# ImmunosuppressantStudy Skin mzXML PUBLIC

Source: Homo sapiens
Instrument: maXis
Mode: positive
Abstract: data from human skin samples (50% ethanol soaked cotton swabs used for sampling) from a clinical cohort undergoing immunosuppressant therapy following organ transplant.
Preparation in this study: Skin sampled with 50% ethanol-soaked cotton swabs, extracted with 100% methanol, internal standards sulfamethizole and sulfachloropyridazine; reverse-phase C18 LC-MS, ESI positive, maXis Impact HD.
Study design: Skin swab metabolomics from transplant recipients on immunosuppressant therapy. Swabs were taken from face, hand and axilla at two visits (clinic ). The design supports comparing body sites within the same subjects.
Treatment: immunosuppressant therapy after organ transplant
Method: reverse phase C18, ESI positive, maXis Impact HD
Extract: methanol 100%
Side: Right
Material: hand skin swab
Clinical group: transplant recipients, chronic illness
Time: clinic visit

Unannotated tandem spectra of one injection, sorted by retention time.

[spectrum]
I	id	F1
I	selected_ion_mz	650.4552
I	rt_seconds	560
(648.4429,100)
(363.2158,63)
(648.1094,59)
(647.4868,54)
(648.7754,41)
(438.2924,38)
(647.4442,37)
(117.0920,36)
(621.4185,30)
(447.2933,27)
(554.3692,25)
(583.3895,24)
(525.3461,21)
(505.3321,19)
(389.2521,19)
(496.3281,19)
(467.8086,18)
(467.3087,18)
(622.4109,18)
(105.0723,18)
(496.8224,18)
(331.2087,17)

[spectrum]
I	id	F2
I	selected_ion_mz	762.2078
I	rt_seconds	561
(173.1535,100)
(759.5781,65)
(758.5331,50)
(117.0913,39)
(115.1118,36)
(231.1993,32)
(759.5306,30)
(175.1345,26)
(429.2785,26)
(760.5900,25)
(87.0463,25)
(759.0301,24)
(255.1562,22)
(269.2444,21)
(311.2245,21)
(233.1764,20)
(353.2333,20)
(758.0303,19)
(737.4962,19)
(760.5354,19)
(371.2406,18)
(487.3254,18)

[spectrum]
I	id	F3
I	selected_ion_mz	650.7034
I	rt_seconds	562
(648.1047,100)
(648.4404,92)
(621.4180,51)
(647.4808,36)
(438.2856,34)
(649.1108,32)
(467.8063,31)
(554.8764,29)
(409.2656,29)
(648.7774,28)
(505.3328,26)
(496.3259,26)
(117.0903,25)
(363.2167,24)
(438.7902,23)
(563.3783,23)
(389.2470,22)
(612.4194,21)
(467.3088,21)
(554.3737,20)
(447.2939,20)
(429.2845,20)

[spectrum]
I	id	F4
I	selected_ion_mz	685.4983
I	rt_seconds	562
(401.2288,100)
(685.4976,39)
(402.2323,29)
(683.4795,7)
(403.2358,6)

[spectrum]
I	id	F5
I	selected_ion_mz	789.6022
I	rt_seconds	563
(789.5994,100)
(786.5498,97)
(786.0468,85)
(283.2614,58)
(311.2947,45)
(785.5521,41)
(787.0466,40)
(787.5634,39)
(312.3022,15)
(533.3437,14)
(501.2826,11)
(284.2650,11)
(309.2748,9)
(757.5418,9)
(502.2809,8)
(719.5024,8)
(207.1333,8)
(124.0891,7)
(534.3387,7)
(688.5010,7)
(421.2296,6)
(757.0292,6)

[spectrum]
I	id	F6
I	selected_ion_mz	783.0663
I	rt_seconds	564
(173.1519,100)
(311.2930,66)
(283.2601,50)
(231.1950,39)
(115.1106,37)
(117.0910,34)
(781.5425,29)
(174.1560,28)
(427.3015,27)
(369.2589,26)
(780.5850,23)
(233.1744,22)
(487.3255,21)
(214.1563,19)
(501.2820,19)
(387.2694,19)
(289.2391,18)
(232.1965,18)
(429.2802,17)
(561.3887,16)
(445.3090,15)
(255.1541,15)

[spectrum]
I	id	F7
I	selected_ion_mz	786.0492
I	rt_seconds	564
(786.0482,100)
(311.2932,21)
(283.2604,15)
(173.1527,11)
(284.2649,7)
(115.1104,5)
(231.1965,4)
(784.5396,4)
(117.0905,4)
(429.2803,3)
(214.1534,3)
(387.2678,3)
(501.2884,3)
(232.1955,2)
(289.2352,2)
(531.3210,2)
(371.2402,2)
(487.2872,2)
(783.5719,2)
(307.2557,2)
(312.2929,2)
(430.2855,2)

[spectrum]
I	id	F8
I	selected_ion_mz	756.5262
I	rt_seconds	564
(756.5254,100)
(117.0900,23)
(173.1534,22)
(115.1121,9)
(231.1932,9)
(753.5441,8)
(369.2594,8)
(313.1979,7)
(429.2863,7)
(545.3621,7)
(447.2630,7)
(411.3585,7)
(754.5684,6)
(753.4883,6)
(487.3261,6)
(289.1456,5)
(544.3860,5)
(133.0882,5)
(372.2406,5)
(330.7450,5)
(448.2751,5)
(371.2143,5)

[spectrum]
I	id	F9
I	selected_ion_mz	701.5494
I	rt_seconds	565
(701.5480,100)
(309.2777,11)
(699.5176,6)
(347.2192,5)
(698.9500,4)
(447.2706,4)
(445.2519,4)
(699.4821,4)
(359.2251,4)
(634.5232,4)
(699.9332,4)
(698.5032,4)
(361.2437,3)
(135.1159,3)
(631.4910,3)
(415.2459,3)
(233.1559,3)
(283.2572,3)
(362.2419,3)
(149.1306,2)
(447.2213,2)
(680.6828,2)

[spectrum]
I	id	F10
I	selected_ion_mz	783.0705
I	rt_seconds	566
(173.1537,100)
(311.2928,45)
(115.1120,40)
(231.1958,39)
(283.2628,38)
(214.1550,27)
(185.1331,26)
(429.2808,23)
(117.0906,23)
(427.3023,18)
(174.1566,15)
(371.2396,15)
(233.1743,15)
(369.2612,14)
(175.1341,13)
(503.3571,12)
(387.2726,11)
(445.3148,10)
(289.2384,10)
(487.3234,10)
(284.2642,9)
(485.3478,9)

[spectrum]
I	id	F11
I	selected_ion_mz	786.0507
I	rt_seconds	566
(786.0497,100)
(283.2617,16)
(311.2940,16)
(173.1540,10)
(115.1141,4)
(231.1945,3)
(284.2660,3)
(214.1551,3)
(312.2968,2)
(371.2380,2)
(429.2831,2)
(185.1341,2)
(289.2377,2)
(387.2715,2)
(174.1584,2)
(369.2609,2)
(487.3212,2)
(233.1732,2)
(117.0918,2)
(311.2205,1)
(501.2813,1)
(783.5817,1)

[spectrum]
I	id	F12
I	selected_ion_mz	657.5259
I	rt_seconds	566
(657.5243,100)
(345.2039,60)
(375.2506,22)
(317.1689,19)
(347.2088,14)
(334.1633,10)
(655.4856,10)
(346.2027,9)
(371.2199,8)
(318.1596,8)
(167.1068,8)
(654.5231,8)
(438.7912,7)
(359.2132,7)
(655.5458,7)
(95.0843,7)
(319.2262,7)
(333.1706,7)
(621.4158,7)
(186.1222,6)
(275.1647,6)
(309.2771,6)

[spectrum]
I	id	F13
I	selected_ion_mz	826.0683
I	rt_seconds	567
(283.2639,100)
(255.2331,69)
(311.2979,39)
(133.0891,37)
(284.2667,30)
(256.2348,22)
(822.9047,22)
(790.5443,22)
(177.1131,19)
(744.5439,17)
(823.5906,17)
(315.2183,16)
(311.2686,13)
(824.3313,13)
(822.2368,13)
(826.0572,12)
(153.1019,11)
(170.1290,11)
(347.2113,11)
(761.5596,11)
(219.1371,11)
(169.1201,11)

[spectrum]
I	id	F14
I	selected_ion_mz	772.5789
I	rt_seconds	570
(173.1539,100)
(115.1120,62)
(769.0341,47)
(117.0913,44)
(769.5307,36)
(429.2807,22)
(770.0296,21)
(487.3275,20)
(768.5241,20)
(770.5649,19)
(369.2602,19)
(231.1959,17)
(371.2377,17)
(772.5812,17)
(427.3016,16)
(311.2156,16)
(175.1313,15)
(174.1554,14)
(770.5442,14)
(445.3142,13)
(770.5272,13)
(191.1620,10)

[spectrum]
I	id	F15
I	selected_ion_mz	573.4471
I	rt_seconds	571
(233.1141,100)
(573.4464,27)
(234.1169,23)
(263.1612,22)
(291.1916,12)
(261.1438,10)
(251.1236,6)
(193.1058,4)

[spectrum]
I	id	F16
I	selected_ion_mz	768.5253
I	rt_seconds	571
(283.2616,100)
(311.2931,84)
(768.5240,71)
(284.2646,25)
(312.2969,22)
(766.5574,8)
(485.2807,8)
(421.2338,7)
(764.8550,6)
(377.2126,6)
(487.3014,6)
(765.5178,4)

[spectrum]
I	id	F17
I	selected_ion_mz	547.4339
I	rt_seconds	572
(263.1613,100)
(264.1653,18)
(547.4335,13)

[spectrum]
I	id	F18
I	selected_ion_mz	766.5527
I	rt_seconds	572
(311.2950,100)
(283.2627,88)
(312.2976,27)
(764.1950,21)
(284.2670,17)
(763.5312,16)
(763.8651,15)
(764.5275,13)
(764.8647,12)
(89.0619,5)
(313.3014,5)
(377.2177,4)
(333.1923,4)
(513.3442,4)

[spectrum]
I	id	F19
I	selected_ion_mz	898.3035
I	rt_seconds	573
(467.3095,100)
(496.3288,95)
(117.0916,93)
(853.5827,87)
(554.3701,86)
(283.2623,85)
(438.2890,73)
(795.5446,70)
(389.2494,65)
(186.1232,64)
(409.2641,63)
(505.3341,63)
(525.8534,63)
(380.2460,62)
(583.8958,62)
(554.8741,62)
(621.4196,58)
(525.3491,58)
(679.4598,55)
(583.3903,54)
(699.4766,53)
(737.5042,53)

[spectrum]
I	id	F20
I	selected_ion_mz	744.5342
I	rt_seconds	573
(283.2632,100)
(311.2947,81)
(312.2976,22)
(284.2667,17)
(401.2289,7)
(173.1525,6)
(741.5067,6)
(740.9970,5)
(741.5638,5)

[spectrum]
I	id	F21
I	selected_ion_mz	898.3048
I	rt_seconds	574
(496.8296,100)
(795.5433,98)
(496.3249,94)
(233.1745,92)
(157.1235,91)
(467.3097,90)
(583.3901,88)
(525.8515,81)
(389.2516,81)
(505.3359,80)
(117.0921,78)
(853.5812,78)
(175.1317,77)
(737.4976,71)
(612.9141,68)
(583.8930,66)
(621.4236,65)
(525.3522,64)
(186.1249,64)
(679.4614,63)
(554.3719,60)
(447.2927,56)

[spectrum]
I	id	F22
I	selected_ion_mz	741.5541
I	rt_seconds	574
(283.2626,100)
(311.2948,90)
(312.2986,18)
(284.2658,14)
(173.1529,10)
(401.2273,6)
(741.5541,5)
(115.1146,5)
(233.1734,5)
(255.2296,4)

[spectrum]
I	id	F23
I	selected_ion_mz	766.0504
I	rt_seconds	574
(311.2945,100)
(283.2636,80)
(763.8617,46)
(764.1966,42)
(764.5278,42)
(763.5293,36)
(312.2964,23)
(284.2674,13)
(744.5218,11)
(485.2912,10)
(764.0551,10)
(429.2882,9)
(174.1553,8)
(351.2288,8)
(744.8566,7)
(764.4078,7)
(371.2377,7)
(255.2271,7)
(387.2714,7)
(441.2800,7)
(409.2769,6)
(511.3027,6)

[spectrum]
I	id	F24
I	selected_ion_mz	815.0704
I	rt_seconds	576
(815.0699,100)
(173.1532,20)
(231.1944,6)
(283.2635,6)
(117.0905,5)
(115.1116,5)
(429.2773,4)
(812.5939,4)
(487.3202,3)
(369.2558,3)
(185.1331,3)
(543.3860,3)
(371.2392,2)
(385.2479,2)
(445.3119,2)
(485.3471,2)
(330.2321,2)
(313.1957,2)
(811.5993,2)
(101.0964,2)
(430.2806,2)
(696.4644,2)

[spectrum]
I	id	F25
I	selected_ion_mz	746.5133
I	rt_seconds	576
(746.5133,100)
(283.2617,85)
(311.2939,85)
(744.5154,48)
(744.1800,36)
(744.8492,34)
(312.2972,26)
(284.2653,21)
(743.5379,10)
(173.1529,7)
(285.2688,7)
(421.2392,7)
(115.1126,6)
(313.2999,6)
(377.2140,6)
(417.2190,5)
(744.0358,5)
(309.2765,4)

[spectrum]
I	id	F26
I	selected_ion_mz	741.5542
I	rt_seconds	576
(283.2620,100)
(311.2929,85)
(284.2644,22)
(312.2969,17)
(173.1530,16)
(117.0910,10)
(115.1123,7)
(231.1940,5)
(133.0829,5)
(429.2825,5)
(313.3004,5)
(175.1308,4)
(371.2399,4)

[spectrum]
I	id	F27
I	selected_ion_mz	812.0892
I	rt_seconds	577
(173.1526,100)
(231.1939,41)
(115.1123,40)
(117.0906,28)
(227.1999,21)
(289.2354,21)
(311.2171,21)
(429.2828,18)
(185.1327,17)
(233.1728,16)
(283.2633,15)
(214.1540,13)
(255.2299,13)
(175.1324,12)
(427.3006,10)
(371.2396,9)
(347.2776,9)
(543.3842,8)
(189.1453,8)
(795.5491,8)
(174.1563,8)
(601.4319,8)

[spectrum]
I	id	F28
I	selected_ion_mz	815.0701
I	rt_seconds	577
(815.0694,100)
(173.1533,9)
(115.1114,5)
(231.1949,5)
(214.1551,4)
(371.2407,4)
(429.2781,3)
(369.2615,2)
(117.0902,2)
(311.2205,2)
(387.2704,2)
(601.4225,1)
(174.1550,1)
(487.3239,1)
(812.5973,1)
(232.1987,1)
(735.5171,1)
(737.5021,1)
(791.5456,1)
(812.0878,1)
(445.3148,1)

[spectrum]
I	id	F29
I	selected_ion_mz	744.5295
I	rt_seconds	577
(283.2616,100)
(311.2929,96)
(284.2649,31)
(312.2971,25)
(173.1530,14)
(117.0915,9)
(231.1951,8)
(429.2809,7)
(311.2194,7)
(115.1115,6)
(371.2424,5)
(377.2115,5)
(737.4937,5)
(272.1982,4)
(333.1842,4)
(742.5352,4)
(174.1582,4)

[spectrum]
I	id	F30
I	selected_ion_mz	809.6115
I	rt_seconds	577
(173.1534,100)
(231.1944,36)
(115.1117,35)
(283.2627,32)
(227.1992,30)
(117.0904,23)
(233.1717,18)
(175.1314,16)
(214.1532,16)
(445.3082,11)
(174.1562,10)
(543.3841,10)
(272.1968,10)
(429.2798,10)
(369.2614,9)
(485.3391,9)
(371.2403,9)
(427.3008,9)
(601.4272,8)
(234.1771,8)
(284.2647,8)
(807.5818,8)
